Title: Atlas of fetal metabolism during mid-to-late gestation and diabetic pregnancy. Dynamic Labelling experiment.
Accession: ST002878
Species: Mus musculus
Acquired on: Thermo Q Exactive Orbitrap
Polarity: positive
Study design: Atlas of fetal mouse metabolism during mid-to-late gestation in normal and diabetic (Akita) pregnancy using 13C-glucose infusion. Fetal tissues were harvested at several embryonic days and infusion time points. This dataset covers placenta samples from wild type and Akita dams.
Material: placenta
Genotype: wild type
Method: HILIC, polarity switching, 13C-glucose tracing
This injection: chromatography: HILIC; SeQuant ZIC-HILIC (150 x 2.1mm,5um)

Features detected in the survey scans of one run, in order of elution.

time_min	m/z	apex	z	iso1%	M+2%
22.61	294.930	8.2e3	-	-	-
22.61	315.928	5.7e3	-	-	-
22.61	96.045	4.0e3	-	-	-
22.61	89.071	3.5e3	-	-	-
22.61	206.025	3.5e3	-	-	-
22.61	294.918	3.4e3	-	-	-
22.61	269.004	3.3e3	-	-	-
22.61	255.231	3.3e3	-	-	-
22.61	370.185	3.1e3	-	-	-
22.66	102.055	3.3e4	-	-	-
22.66	254.063	6.9e3	-	-	-
22.66	313.941	6.0e3	-	-	-
22.66	410.017	5.5e3	-	-	-
22.66	79.025	4.6e3	-	-	-
22.66	498.847	3.2e3	-	-	-
22.66	234.923	2.9e3	-	-	-
22.72	88.076	8.1e4	-	-	-
22.72	188.024	3.6e3	-	-	-
22.72	259.964	3.6e3	-	-	-
22.72	197.117	3.1e3	-	-	-
22.77	545.997	9.6e3	-	-	-
22.77	117.960	3.6e3	-	-	-
22.83	280.121	1.2e4	-	-	-
22.83	199.096	3.5e3	-	-	-
22.88	115.964	8.6e3	-	-	-
22.88	194.098	8.4e3	-	-	-
22.94	212.081	2.9e4	-	-	-
22.99	405.199	1.4e5	1	19	-
22.99	353.206	1.3e5	1	19	-
22.99	406.221	3.3e4	-	-	-
22.99	111.117	3.0e4	-	-	-
22.99	370.233	2.6e4	-	-	-
22.99	421.172	2.0e4	-	-	-
22.99	336.180	1.8e4	-	-	-
22.99	244.932	1.5e4	-	-	-
22.99	335.157	1.1e4	-	-	-
22.99	227.102	8.0e3	-	-	-
23.04	173.117	1.5e5	1	9	-
23.04	95.061	1.5e5	-	-	-
23.04	275.258	1.3e5	-	-	-
23.04	314.304	1.2e5	-	-	-
23.04	294.206	1.2e5	-	-	-
23.04	222.148	1.1e5	-	-	-
23.04	279.158	1.1e5	-	-	-
23.04	212.164	1.0e5	-	-	-
23.04	318.299	1.0e5	-	-	-
23.04	400.243	9.4e4	1	19	-
23.04	211.169	8.9e4	-	-	-
23.04	193.158	8.7e4	-	-	-
23.04	286.273	8.7e4	-	-	-
23.04	193.133	8.2e4	1	13	-
23.04	278.211	8.0e4	-	-	-
23.04	166.086	6.5e4	-	-	-
23.04	175.148	6.0e4	-	-	-
23.04	200.164	5.8e4	-	-	-
23.04	258.242	5.8e4	-	-	-
23.04	170.117	5.8e4	-	-	-
23.04	203.106	5.7e4	-	-	-
23.04	177.127	5.7e4	-	-	-
23.04	283.165	5.7e4	-	-	-
23.04	340.320	5.7e4	-	-	-
23.04	296.258	5.2e4	-	-	-
23.04	197.128	5.0e4	-	-	-
23.04	199.169	5.0e4	-	-	-
23.04	137.096	4.9e4	-	-	-
23.04	119.086	4.8e4	-	-	-
23.04	259.169	4.7e4	-	-	-
23.04	199.144	4.7e4	-	-	-
23.04	153.091	4.6e4	-	-	-
23.04	214.180	4.5e4	-	-	-
23.04	217.158	4.2e4	-	-	-
23.04	233.190	4.1e4	-	-	-
23.04	298.273	3.9e4	-	-	-
23.04	163.075	3.9e4	-	-	-
23.04	177.054	3.7e4	-	-	-
23.04	135.080	3.7e4	-	-	-
23.04	415.210	3.6e4	-	-	-
23.04	335.196	3.4e4	-	-	-
23.04	107.049	3.3e4	-	-	-
23.04	243.148	3.2e4	-	-	-
23.04	250.178	3.2e4	-	-	-
23.04	107.071	3.1e4	-	-	-
23.04	195.138	3.1e4	-	-	-
23.04	315.252	3.0e4	-	-	-
23.04	190.050	3.0e4	-	-	-
23.04	123.117	2.7e4	-	-	-
23.04	197.153	2.7e4	-	-	-
23.04	297.159	2.6e4	-	-	-
23.04	329.004	2.6e4	-	-	-
23.04	151.096	2.5e4	-	-	-
23.04	308.185	2.4e4	-	-	-
23.04	248.200	2.4e4	-	-	-
23.04	261.159	2.3e4	-	-	-
23.04	195.174	2.3e4	-	-	-
23.04	183.138	2.2e4	-	-	-
23.04	107.086	2.2e4	-	-	-
23.04	254.174	2.2e4	-	-	-
23.04	111.081	2.2e4	-	-	-
23.04	327.007	2.2e4	-	-	-
23.04	182.117	2.1e4	-	-	-
23.04	186.149	2.0e4	-	-	-
23.04	147.080	2.0e4	-	-	-
23.04	127.112	2.0e4	-	-	-
23.04	152.107	2.0e4	-	-	-
23.04	219.174	2.0e4	-	-	-
23.04	133.101	1.9e4	-	-	-
23.04	121.101	1.9e4	-	-	-
23.04	141.091	1.9e4	-	-	-
23.04	221.117	1.8e4	-	-	-
23.04	135.117	1.8e4	-	-	-
23.04	257.164	1.8e4	-	-	-
23.04	318.938	1.8e4	-	-	-
23.04	139.112	1.7e4	-	-	-
23.04	227.200	1.7e4	-	-	-
23.04	147.117	1.7e4	-	-	-
23.04	230.247	1.7e4	-	-	-
23.04	137.132	1.6e4	-	-	-
23.04	255.231	1.6e4	-	-	-
23.04	291.170	1.6e4	-	-	-
23.04	158.117	1.6e4	-	-	-
23.04	163.112	1.6e4	-	-	-
23.04	209.154	1.6e4	-	-	-
23.04	229.180	1.5e4	-	-	-
23.04	165.127	1.4e4	-	-	-
23.04	304.899	1.4e4	-	-	-
23.04	81.070	1.4e4	-	-	-
23.04	249.185	1.4e4	-	-	-
23.04	213.184	1.3e4	-	-	-
23.04	198.149	1.3e4	-	-	-
23.04	223.169	1.3e4	-	-	-
23.04	169.122	1.3e4	-	-	-
23.04	167.106	1.3e4	-	-	-
23.04	277.179	1.2e4	-	-	-
23.04	105.070	1.2e4	-	-	-
23.04	310.200	1.2e4	-	-	-
23.04	244.133	1.2e4	-	-	-
23.04	225.184	1.2e4	-	-	-
23.04	300.928	1.1e4	-	-	-
23.04	184.133	1.1e4	-	-	-
23.04	382.876	1.0e4	-	-	-
23.04	157.086	1.0e4	-	-	-
23.04	181.122	9.8e3	-	-	-
23.04	171.101	9.8e3	-	-	-
23.04	215.164	9.2e3	-	-	-
23.04	200.128	9.1e3	-	-	-
23.04	257.222	8.3e3	-	-	-
23.04	207.174	8.1e3	-	-	-
23.10	91.055	1.4e5	-	-	-
23.10	282.278	1.1e5	1	15	-
23.10	280.263	1.1e5	-	-	-
23.10	237.196	9.8e4	1	14	-
23.10	158.154	9.4e4	-	-	-
23.10	238.180	9.1e4	-	-	-
23.10	247.180	7.4e4	-	-	-
23.10	117.070	6.7e4	-	-	-
23.10	194.117	6.0e4	-	-	-
23.10	196.169	6.0e4	-	-	-
23.10	310.310	5.4e4	-	-	-
23.10	254.247	4.6e4	-	-	-
23.10	168.138	4.3e4	-	-	-
23.10	272.258	4.1e4	-	-	-
23.10	327.077	3.8e4	-	-	-
23.10	336.325	3.8e4	-	-	-
23.10	154.122	3.4e4	-	-	-
23.10	198.185	3.3e4	-	-	-
23.10	224.200	3.0e4	-	-	-
23.10	226.180	3.0e4	-	-	-
23.10	142.122	3.0e4	-	-	-
23.10	194.154	2.9e4	-	-	-
23.10	186.185	2.8e4	-	-	-
23.10	188.128	2.6e4	-	-	-
23.10	125.096	2.6e4	-	-	-
23.10	156.138	2.4e4	-	-	-
23.10	256.227	2.3e4	-	-	-
23.10	208.169	2.3e4	-	-	-
23.10	278.247	2.3e4	-	-	-
23.10	180.102	2.2e4	-	-	-
23.10	396.915	2.1e4	-	-	-
23.10	236.164	2.1e4	-	-	-
23.10	142.159	2.0e4	-	-	-
23.10	275.175	1.9e4	-	-	-
23.10	235.180	1.8e4	-	-	-
23.10	173.165	1.7e4	-	-	-
23.10	170.154	1.5e4	-	-	-
23.10	140.107	1.5e4	-	-	-
23.10	151.112	1.4e4	-	-	-
23.10	98.060	1.3e4	-	-	-
23.10	151.148	1.3e4	-	-	-
23.10	112.076	1.3e4	-	-	-
23.10	124.112	1.2e4	-	-	-
23.10	213.159	1.2e4	-	-	-
23.10	313.983	1.2e4	-	-	-
23.10	93.070	1.0e4	-	-	-
23.10	251.200	9.7e3	-	-	-
23.10	153.127	9.6e3	-	-	-
23.10	222.076	9.5e3	-	-	-
23.10	280.983	9.4e3	-	-	-
23.10	268.104	9.1e3	-	-	-
23.10	176.107	8.7e3	-	-	-
23.10	155.118	8.7e3	-	-	-
